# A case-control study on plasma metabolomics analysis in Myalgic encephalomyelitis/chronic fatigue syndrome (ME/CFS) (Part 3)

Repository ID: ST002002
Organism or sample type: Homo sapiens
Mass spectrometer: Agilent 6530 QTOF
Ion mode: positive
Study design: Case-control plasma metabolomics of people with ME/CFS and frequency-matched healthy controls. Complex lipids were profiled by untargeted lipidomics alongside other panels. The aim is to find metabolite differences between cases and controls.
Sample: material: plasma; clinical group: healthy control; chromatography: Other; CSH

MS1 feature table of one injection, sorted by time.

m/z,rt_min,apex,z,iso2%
568.428,3.61,1.0e4,1,15
219.207,3.61,2.9e3,-,-
416.340,3.61,2.5e3,-,-
136.068,3.62,3.0e3,-,-
567.430,3.62,2.8e3,-,-
323.194,3.62,2.4e3,-,-
567.419,3.63,3.3e3,-,-
239.148,3.64,4.8e3,-,-
614.416,3.64,2.3e3,-,-
399.427,3.64,4.4e3,-,-
242.121,3.64,4.4e3,-,-
647.510,3.64,4.4e3,-,-
365.358,3.64,3.4e3,-,-
518.889,3.64,2.6e3,-,-
165.112,3.65,4.1e3,-,-
411.336,3.65,2.4e3,-,-
269.249,3.65,2.4e3,-,-
722.552,3.66,5.1e3,2,-
572.366,3.66,2.6e3,-,-
381.288,3.68,3.3e3,-,-
761.144,3.68,3.1e3,-,-
162.118,3.68,3.1e3,-,-
702.212,3.69,7.7e3,-,-
396.393,3.69,6.0e3,-,-
703.212,3.69,6.0e3,-,-
704.211,3.69,4.5e3,1,-
270.020,3.69,2.8e3,-,-
397.410,3.69,9.6e3,-,-
697.656,3.69,8.5e3,-,-
411.429,3.69,7.6e3,-,-
1098.477,3.69,6.4e3,1,-
750.593,3.69,5.7e3,-,-
533.906,3.69,4.5e3,-,-
352.246,3.69,3.8e3,-,-
884.250,3.69,3.6e3,1,-
441.299,3.69,3.2e3,-,-
308.205,3.69,3.0e3,-,-
237.170,3.69,2.5e3,-,-
302.145,3.70,3.8e3,-,-
508.864,3.70,3.3e3,-,-
272.258,3.70,2.7e3,-,-
440.464,3.71,7.8e3,-,-
480.398,3.71,5.7e3,-,-
870.232,3.71,3.3e3,-,-
673.527,3.72,7.7e3,1,-
751.575,3.72,4.7e3,2,-
151.096,3.72,3.8e3,-,-
548.464,3.72,3.3e3,-,-
214.088,3.72,3.1e3,-,-
524.883,3.72,2.7e3,-,-
508.442,3.72,2.3e3,-,-
255.234,3.74,5.9e3,-,-
140.904,3.74,2.4e3,-,-
206.096,3.74,2.3e3,-,-
592.949,3.74,3.6e3,-,-
352.251,3.74,3.2e3,-,-
218.122,3.74,2.8e3,-,-
494.412,3.74,2.5e3,-,-
376.341,3.74,2.5e3,-,-
465.386,3.75,2.7e3,-,-
508.861,3.75,2.7e3,-,-
552.483,3.76,1.1e4,1,-
420.318,3.78,7.4e3,-,-
536.911,3.78,2.9e3,-,-
242.227,3.79,3.2e3,-,-
780.592,3.79,2.9e3,2,-
612.409,3.79,2.6e3,-,-
508.452,3.79,8.3e3,-,-
228.106,3.79,4.5e3,-,-
206.090,3.80,2.6e3,-,-
239.144,3.80,2.4e3,-,-
464.393,3.82,6.0e3,-,-
520.434,3.83,8.9e3,-,-
559.949,3.83,7.1e3,-,-
205.189,3.83,4.3e3,-,-
254.242,3.83,3.5e3,-,-
352.107,3.83,2.9e3,-,-
256.821,3.83,2.8e3,-,-
463.352,3.83,5.6e3,-,-
138.122,3.83,3.8e3,-,-
153.136,3.84,3.8e3,-,-
544.455,3.85,1.1e4,1,-
530.441,3.85,9.6e3,1,-
502.405,3.85,4.3e3,-,-
487.371,3.86,5.6e3,-,-
516.425,3.86,3.6e3,-,-
521.438,3.86,3.3e3,-,-
250.987,3.87,4.8e3,-,-
582.396,3.87,4.6e3,-,-
283.260,3.87,3.8e3,-,-
239.149,3.87,3.5e3,-,-
205.187,3.87,3.2e3,-,-
219.207,3.87,2.6e3,-,-
420.395,3.88,2.7e3,-,-
572.363,3.88,2.3e3,-,-
569.428,3.89,6.3e3,-,-
125.105,3.91,9.6e3,-,-
178.123,3.91,4.1e3,-,-
281.254,3.91,2.6e3,-,-
567.421,3.91,2.5e3,-,-
